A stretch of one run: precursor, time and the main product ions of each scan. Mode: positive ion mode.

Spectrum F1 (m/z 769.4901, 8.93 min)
184.052 100
769.490 48
625.519 9
517.275 6
626.520 6
493.274 5
185.056 5

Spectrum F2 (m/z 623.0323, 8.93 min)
623.032 100
540.004 80
477.985 32
558.015 29
393.964 17
475.988 15
455.982 15
413.969 11
415.966 11
541.007 10
207.155 9
331.944 9
165.140 7
262.238 6
84.994 5
189.142 5
109.071 5
353.945 5

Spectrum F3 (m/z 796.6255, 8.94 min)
184.052 100
794.560 13
104.076 13
185.055 7
796.624 6
132.075 5

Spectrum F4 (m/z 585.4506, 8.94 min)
355.179 100
331.181 24
583.391 20
356.181 20
313.166 17
133.075 14
309.231 13
163.052 10
173.108 10
243.158 10
177.066 9
241.178 9
149.071 8
91.021 8
359.288 8
147.093 8
107.057 7
199.128 7

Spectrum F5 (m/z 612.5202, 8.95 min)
612.519 100
297.193 23
610.504 17
84.995 17
295.178 8
195.153 7
298.196 6
177.142 5
257.232 5
144.076 4
193.138 4
239.221 4
109.071 2
97.070 2
95.054 2
356.271 2
296.183 2
609.413 2

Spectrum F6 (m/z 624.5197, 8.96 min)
622.029 100
624.520 24
540.003 12
477.986 5
558.014 4

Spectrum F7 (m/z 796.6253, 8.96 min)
184.052 100
794.561 13
104.076 9
796.623 7
185.055 6

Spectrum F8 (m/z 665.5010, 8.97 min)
665.501 100
558.485 94
147.989 86
540.473 83
559.488 44
541.476 41
129.976 16
538.516 7
560.492 7
542.479 7
165.069 6
333.195 5
500.477 4

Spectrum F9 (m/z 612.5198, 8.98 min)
612.519 100
297.193 22
84.995 16
610.505 8
195.154 7
177.142 5
298.197 5
144.077 4
239.221 4
295.178 4
257.232 3
356.270 2
193.138 1
95.054 1
97.070 1
275.245 1
109.071 1
121.073 1

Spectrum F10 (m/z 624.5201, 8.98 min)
622.028 100
624.520 28
540.004 13
477.986 5
558.015 4

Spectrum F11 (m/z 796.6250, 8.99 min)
184.052 100
794.561 11
104.076 9
796.625 7
185.055 6

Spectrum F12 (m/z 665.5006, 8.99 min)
665.500 100
147.988 97
558.485 95
540.472 94
559.487 38
541.477 35
129.976 15
538.515 12
560.493 8
542.480 6
663.434 4

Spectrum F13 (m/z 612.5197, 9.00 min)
612.520 100
297.193 26
84.995 19
195.154 7
177.142 7
610.505 5
144.077 5
298.197 5
257.232 5
239.220 3
295.177 2
97.070 2
95.054 2
356.270 2
121.073 2
109.071 2
111.087 1
196.157 1

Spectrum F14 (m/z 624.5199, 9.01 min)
622.029 100
624.521 34
540.004 13
477.983 4
291.144 4
207.156 4

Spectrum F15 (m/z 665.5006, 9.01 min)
558.485 100
665.500 98
147.988 93
540.473 89
541.477 35
559.487 33
129.975 19
538.517 11
560.494 8
663.445 5
500.476 5
542.476 4

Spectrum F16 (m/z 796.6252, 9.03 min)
184.052 100
794.561 7
796.625 7
185.055 6
104.076 6

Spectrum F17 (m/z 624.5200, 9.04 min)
622.028 100
624.519 35
540.003 13
207.154 6
291.143 5
477.985 5
558.015 5
165.140 4

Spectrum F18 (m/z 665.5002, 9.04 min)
665.500 100
540.472 91
558.484 91
147.988 87
559.487 37
541.476 33
129.975 18
538.518 11
542.478 9
560.493 8
518.490 4
327.220 4
101.940 4
539.521 4

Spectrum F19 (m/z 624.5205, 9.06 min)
622.029 100
624.519 37
540.004 13
477.985 5
207.155 5
558.014 4

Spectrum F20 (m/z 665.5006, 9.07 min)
665.500 100
558.485 95
147.988 86
540.474 84
541.477 35
559.489 33
129.976 19
538.517 10
542.482 8
560.492 7
539.520 6
662.461 5
663.463 5
300.278 5

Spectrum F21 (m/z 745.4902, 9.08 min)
184.052 100
745.491 58
428.368 11
495.292 8
185.056 8

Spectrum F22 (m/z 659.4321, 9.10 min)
355.178 100
656.548 99
659.436 62
657.548 40
657.461 34
657.421 31
356.181 20
325.201 18
339.183 16
627.427 13
371.174 13
375.208 13
357.192 12
353.159 11
538.516 11
656.448 9
325.129 9
641.435 9

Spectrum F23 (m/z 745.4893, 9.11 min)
184.052 100
745.489 68
428.368 13
493.273 11
185.055 5

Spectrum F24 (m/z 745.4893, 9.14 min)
745.489 100
184.052 56
493.275 26
428.367 9
494.278 8
185.055 4
429.370 3

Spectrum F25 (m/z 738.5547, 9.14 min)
260.222 100
280.250 65
558.485 45
184.052 43
376.313 35
540.476 34
522.466 33
243.195 32
394.323 23
278.233 23
261.226 23
309.230 20
559.489 19
281.254 19
510.464 16
541.482 16
109.072 13
494.470 12

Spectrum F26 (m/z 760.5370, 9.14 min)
760.536 100
184.052 46
757.573 5
758.569 4
349.190 4
185.055 4
350.192 2
598.477 2

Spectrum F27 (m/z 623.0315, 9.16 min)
623.031 100
540.005 86
477.985 28
558.016 28
475.990 19
393.964 18
455.982 17
413.971 12
415.965 11
541.007 10
331.943 9
207.155 7
351.948 7
189.143 6
165.140 6
84.995 6
289.929 5
269.922 5

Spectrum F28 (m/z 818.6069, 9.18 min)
816.604 100
184.052 87
759.532 80
818.608 61
760.535 47
798.591 28
146.957 26
635.538 24
104.076 18
815.590 18
799.593 16
132.076 14
636.545 14
761.539 10
613.556 10
763.517 7
614.558 7
800.601 6

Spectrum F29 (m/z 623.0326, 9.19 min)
623.031 100
540.004 96
477.986 37
558.016 29
475.990 20
393.963 18
455.982 14
413.971 13
415.966 12
331.943 11
541.007 11
351.949 7
457.979 6
84.995 5
165.140 5
207.155 5
291.926 5
290.915 4

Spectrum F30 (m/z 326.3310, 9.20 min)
326.330 100
284.322 12
324.316 9
282.305 8
243.871 7
192.856 5
238.859 4
74.029 4
201.069 4
309.154 4
210.862 3
233.885 3

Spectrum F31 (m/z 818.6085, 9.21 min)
816.601 100
184.052 99
759.535 92
818.609 81
760.537 53
104.077 36
798.593 28
635.537 28
146.957 23
799.596 18
815.589 17
613.554 13
761.541 13
636.541 12
86.063 10
757.519 10
132.075 10
614.557 7

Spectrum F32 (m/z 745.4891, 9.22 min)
184.052 100
745.489 92
497.304 17
428.367 11
489.242 8
498.308 5
185.056 5

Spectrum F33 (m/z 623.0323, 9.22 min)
623.032 100
540.004 87
477.985 36
558.015 28
393.963 18
475.989 16
455.983 15
415.967 11
413.971 11
331.943 11
541.006 9
351.950 8
289.930 5
457.979 5
207.156 4
478.975 4
269.922 4

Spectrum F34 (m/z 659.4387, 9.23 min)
641.439 100
659.440 70
656.547 60
642.442 45
657.551 34
355.177 31
518.490 22
500.481 17
283.156 15
657.448 14
356.183 9
84.994 8
325.132 8
643.443 8
262.238 7
313.163 7
327.184 7
341.199 7

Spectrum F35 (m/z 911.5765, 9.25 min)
911.576 100
659.364 6
655.329 2
660.368 2
656.336 1
104.076 1
749.519 1
750.524 1
314.264 1
313.262 1
661.369 1
347.086 1

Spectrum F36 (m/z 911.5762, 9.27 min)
911.576 100
659.363 8
655.330 4
660.365 3
104.076 2
313.261 2
656.337 1
749.517 1
518.345 1
314.266 1
909.611 1
184.053 1
132.073 1
661.371 1
347.085 1
750.531 1

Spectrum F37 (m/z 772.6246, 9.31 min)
184.052 100
185.054 6
772.623 6

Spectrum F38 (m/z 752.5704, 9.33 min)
280.250 100
257.211 87
554.491 70
274.239 50
572.502 41
275.223 36
555.495 34
376.314 32
394.323 25
536.479 24
179.157 21
281.252 20
258.214 19
81.036 19
573.506 19
95.053 15
109.072 14
292.251 14

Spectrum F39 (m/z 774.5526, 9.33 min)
774.552 100
184.052 42
772.623 3
185.056 3
612.496 2

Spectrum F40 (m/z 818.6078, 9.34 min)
759.533 100
184.052 92
818.607 87
816.602 83
760.535 56
815.579 36
635.538 30
104.076 25
146.957 21
761.539 18
798.592 18
636.542 17
613.555 14
132.073 11
799.595 11
86.063 9
814.593 9
614.561 6

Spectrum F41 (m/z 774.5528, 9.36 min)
774.553 100
184.052 52
772.622 4
185.055 4

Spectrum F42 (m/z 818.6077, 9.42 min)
184.052 100
759.535 87
818.607 73
816.598 56
760.537 45
635.538 30
146.956 29
815.570 22
613.555 17
104.077 16
761.544 15
636.539 15
798.594 13
799.596 12
497.394 11
508.203 11
86.063 9
132.075 8

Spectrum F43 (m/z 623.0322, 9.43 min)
623.032 100
540.004 89
558.015 32
477.985 31
475.988 20
393.963 20
455.983 17
413.970 12
415.965 12
331.943 10
351.951 8
541.008 8
289.931 7
353.947 5
457.979 5
290.915 5
287.935 4
355.180 4

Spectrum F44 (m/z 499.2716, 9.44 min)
499.271 100
497.393 86
184.051 4

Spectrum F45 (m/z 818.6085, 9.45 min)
184.052 100
759.534 94
818.608 74
816.599 61
760.538 45
635.540 26
815.576 23
146.956 22
798.597 18
104.076 14
761.540 13
636.544 13
613.557 11
799.599 10
132.074 9
747.504 8
86.064 7
614.562 7

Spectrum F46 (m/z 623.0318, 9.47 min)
623.032 100
540.004 72
477.986 25
558.013 23
475.988 15
393.964 14
455.983 12
415.966 12
331.941 9
413.971 8
541.007 8
351.951 5
457.979 4
290.912 4
621.453 3

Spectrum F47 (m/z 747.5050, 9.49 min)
184.052 100
747.505 58
495.288 9
185.055 8
428.368 7
493.272 7
744.591 6

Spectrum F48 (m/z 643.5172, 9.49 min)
518.491 100
500.479 98
262.238 70
501.483 40
519.494 40
280.250 31
520.503 23
502.492 15
263.241 12
641.451 11
264.254 10
281.253 7
339.183 6
521.508 6
640.455 6
334.298 6
503.498 6
95.053 5

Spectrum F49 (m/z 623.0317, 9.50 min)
623.031 100
540.004 80
477.985 27
558.016 24
393.963 16
475.989 15
455.981 13
415.966 11
331.943 10
413.970 10
541.007 9
351.950 8
355.177 5
373.955 5
457.978 4
291.926 4
289.930 4
559.017 3

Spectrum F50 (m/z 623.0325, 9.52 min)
623.031 100
540.004 73
477.985 28
558.017 21
393.964 15
455.982 14
475.988 14
355.179 14
413.972 11
331.942 9
415.964 8
541.007 8
621.447 6
367.176 5
353.948 4
329.947 4
351.951 4
289.930 4

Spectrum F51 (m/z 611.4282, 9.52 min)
355.178 100
611.429 34
356.183 28
609.421 20
297.192 17
84.995 10
338.173 7
195.154 7
608.674 6
339.179 5
177.069 4
357.191 4

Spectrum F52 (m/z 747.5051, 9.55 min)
747.505 100
184.052 85
497.305 14
428.367 8
491.258 7
185.055 5
744.592 4
498.310 4

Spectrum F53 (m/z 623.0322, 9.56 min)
623.032 100
540.003 86
477.985 31
558.014 25
393.963 20
475.989 17
455.982 15
413.970 14
415.966 10
331.942 9
541.008 8
351.950 7
355.181 7
289.929 7
353.945 5
457.980 4
478.984 4
621.415 4

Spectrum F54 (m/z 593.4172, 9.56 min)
593.417 100
337.167 11
339.180 4
591.417 4
355.180 4
338.170 2
341.197 2
356.180 1
590.440 1
123.054 1
157.075 1
105.040 1
163.051 1
147.094 1
590.564 1
119.056 1
317.198 1
310.305 1

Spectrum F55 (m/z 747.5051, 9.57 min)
747.505 100
184.052 64
497.304 19
491.258 8
428.368 7
498.307 5
185.055 4
744.593 3
313.262 3

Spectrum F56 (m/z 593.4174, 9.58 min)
593.417 100
339.182 11
591.420 9
337.168 7
341.198 5
590.448 4
338.169 4
163.053 3
355.180 3
561.371 2
310.299 2
489.347 2
215.129 2
323.191 2
577.427 2
590.547 2
125.068 2
203.083 1

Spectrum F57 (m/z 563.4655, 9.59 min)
313.262 100
314.268 34
215.160 30
561.405 24
310.299 22
431.345 19
282.267 17
135.091 16
307.219 16
233.172 15
560.522 14
95.054 12
309.316 11
147.093 10
159.094 9
299.295 9
137.106 9
377.295 9

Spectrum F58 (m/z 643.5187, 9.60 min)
500.480 100
518.491 93
262.238 66
501.483 36
519.493 30
520.504 29
502.493 28
280.249 27
264.254 21
641.451 17
263.243 11
339.180 10
521.510 9
281.254 8
503.499 7
256.246 7
95.054 5
109.071 5

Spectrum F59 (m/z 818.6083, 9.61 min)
759.533 100
818.609 92
184.052 85
760.535 55
816.596 40
635.535 38
815.567 28
146.957 22
636.542 14
613.559 14
798.589 14
761.543 14
104.075 11
86.063 9
799.599 7
85.068 7
614.562 7
747.505 6

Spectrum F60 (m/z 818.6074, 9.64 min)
759.535 100
818.609 89
184.052 84
760.537 67
816.603 49
146.956 33
635.539 32
761.541 18
815.597 17
613.553 15
798.595 13
104.077 10
636.535 10
799.589 10
614.557 7
86.063 6
132.075 5
762.544 5

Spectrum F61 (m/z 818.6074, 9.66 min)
759.535 100
184.052 79
818.607 64
760.535 40
816.601 38
146.957 25
635.535 24
815.565 15
815.618 13
613.556 13
761.535 13
636.534 11
614.560 9
798.590 8
86.063 7
799.598 6
185.056 6
104.077 5

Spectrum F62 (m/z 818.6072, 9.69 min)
759.534 100
818.608 95
184.052 84
760.538 62
816.599 53
635.539 33
146.956 24
815.568 20
798.596 17
815.629 17
636.542 16
613.558 15
761.537 10
614.558 8
799.601 8
104.077 7
86.064 6
816.691 6

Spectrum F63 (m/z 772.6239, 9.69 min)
184.052 100
497.305 12
185.055 6
517.275 6
772.620 6
355.061 6
498.310 4

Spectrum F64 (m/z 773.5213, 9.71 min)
184.052 100
773.521 74
497.307 12
355.061 9
185.056 7
517.275 6

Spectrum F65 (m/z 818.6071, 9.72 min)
759.534 100
818.609 74
184.053 69
760.538 58
816.601 47
635.539 28
146.957 19
815.571 19
636.544 14
798.596 12
613.554 12
86.063 11
761.544 11
614.559 9
799.599 9
637.553 5
104.075 5
141.138 4

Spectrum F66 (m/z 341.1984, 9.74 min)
341.198 100
339.183 18
175.087 8
123.085 7
145.075 5
339.335 5
107.057 4

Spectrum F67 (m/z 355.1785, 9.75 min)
355.179 100
353.153 7
107.054 7
198.067 6
91.022 6
209.058 5
311.335 5

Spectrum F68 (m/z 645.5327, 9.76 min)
520.506 100
502.494 98
518.490 87
500.478 84
264.254 76
262.238 64
280.250 52
503.498 47
519.495 34
521.510 33
501.484 31
643.492 26
265.259 19
642.468 9
263.241 9
583.474 9
642.436 8
281.252 8

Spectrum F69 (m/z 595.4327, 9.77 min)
593.416 100
595.430 47
337.167 38
339.183 32
325.203 9
338.172 9
341.197 8
343.213 5
340.187 5
592.484 4
592.677 4

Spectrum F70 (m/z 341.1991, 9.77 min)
341.199 100
339.182 21
149.070 8
209.058 6
207.146 5

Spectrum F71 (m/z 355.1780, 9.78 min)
355.179 100
353.156 11
353.185 8
187.015 5
167.047 5
184.868 4

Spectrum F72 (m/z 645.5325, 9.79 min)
520.507 100
502.493 88
500.479 83
264.253 79
518.491 69
262.239 62
280.250 52
503.499 42
521.509 36
519.494 34
643.482 30
643.442 22
501.479 22
642.452 19
265.257 16
121.071 12
263.241 11
281.252 10

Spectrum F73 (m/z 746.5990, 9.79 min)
184.052 100
428.366 19
746.596 16
196.074 7
185.055 6
429.370 6
744.588 4

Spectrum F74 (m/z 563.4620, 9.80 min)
563.461 100
561.439 13
561.401 9
310.297 8
282.267 7
560.381 5
306.188 5
501.388 5
377.288 4
560.426 4
560.518 4
561.340 4
561.138 3
431.307 3
432.307 3
101.028 3
123.087 3
281.281 3

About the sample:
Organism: Lobophytum sp.
Instrument: maXis
Material: soft coral extract
Project: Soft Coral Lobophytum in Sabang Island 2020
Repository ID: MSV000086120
